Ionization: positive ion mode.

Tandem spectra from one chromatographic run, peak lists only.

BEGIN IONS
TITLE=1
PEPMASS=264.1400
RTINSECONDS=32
75.0675 49
102.0225 56
174.9555 65
184.9406 121
202.9508 524
212.9353 999
218.9837 235
221.9826 105
222.9781 702
230.9463 357
236.0096 109
240.9045 458
240.9303 812
240.9524 100
258.9411 374
END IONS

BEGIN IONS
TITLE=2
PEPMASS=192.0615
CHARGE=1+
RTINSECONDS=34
82.0137 43
86.9924 41
100.0241 155
105.0030 64
110.0083 131
118.0346 39
128.0188 999
146.0293 157
151.0348 79
END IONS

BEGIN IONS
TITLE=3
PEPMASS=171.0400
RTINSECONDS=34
84.0112 40
88.9524 83
88.9900 44
102.0217 190
107.0006 81
112.0059 95
120.0321 131
130.0163 999
138.0425 41
148.0267 337
153.0322 59
166.0372 36
END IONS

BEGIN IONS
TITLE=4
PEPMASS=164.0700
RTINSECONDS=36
82.0137 167
100.0242 999
118.0347 329
123.0400 94
141.0505 40
END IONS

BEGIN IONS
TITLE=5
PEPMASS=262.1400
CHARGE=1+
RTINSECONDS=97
95.0492 8
109.0648 9
125.0595 9
142.0499 10
152.0704 9
153.0547 8
163.0754 10
165.0907 8
170.0810 8
181.0860 9
191.0707 7
192.1011 8
202.1070 7
202.1237 8
209.0804 19
216.1030 10
216.1381 15
226.1223 8
227.0915 19
244.0941 16
244.1336 29
262.1437 999
END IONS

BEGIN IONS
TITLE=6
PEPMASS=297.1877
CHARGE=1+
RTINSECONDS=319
81.0698 96
87.0263 55
93.0697 82
95.0853 133
105.0697 73
107.0854 79
109.0646 62
109.1010 176
119.0854 83
121.1010 77
127.0210 72
127.0387 56
133.1009 71
135.0803 59
137.0957 59
145.1010 75
149.0959 68
159.1165 83
163.1115 63
173.0628 58
173.0957 82
177.0906 59
187.1114 85
189.1268 59
191.1061 97
205.1222 97
215.1065 81
219.1015 73
233.1163 177
237.1675 73
251.1262 97
261.1125 100
261.1487 82
279.1237 152
279.1593 77
297.1888 999
END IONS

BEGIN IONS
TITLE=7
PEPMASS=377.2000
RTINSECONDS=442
81.0698 328
83.0491 346
93.0697 388
95.0491 303
95.0854 535
97.0647 384
105.0697 557
107.0852 612
109.0644 489
109.1012 503
119.0854 425
121.1010 372
123.0802 433
133.1007 486
135.0802 443
145.1005 493
147.1165 331
157.1007 481
159.1166 440
161.0960 374
171.1164 396
173.0960 464
175.1114 316
185.1321 378
187.1114 342
257.1536 411
281.1534 313
295.1685 324
299.1636 522
313.1794 783
317.1743 313
331.1863 511
341.1741 629
359.1455 316
359.1846 999
359.2212 475
END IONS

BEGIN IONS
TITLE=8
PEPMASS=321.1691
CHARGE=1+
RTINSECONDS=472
81.0698 174
93.0696 171
95.0490 154
95.0853 191
105.0697 146
107.0854 238
109.0645 194
109.1010 269
119.0853 217
121.1010 176
125.0957 118
131.0853 129
133.1006 173
135.0803 125
135.1164 137
145.1007 228
147.1165 175
149.0959 140
151.0755 127
157.1007 147
159.1163 176
163.1118 121
171.1167 160
173.1319 173
175.1111 147
199.1477 123
201.1274 141
243.1375 118
257.1526 240
261.1479 196
275.1638 225
285.1477 170
285.1842 189
303.1578 422
303.1944 276
321.1671 999
END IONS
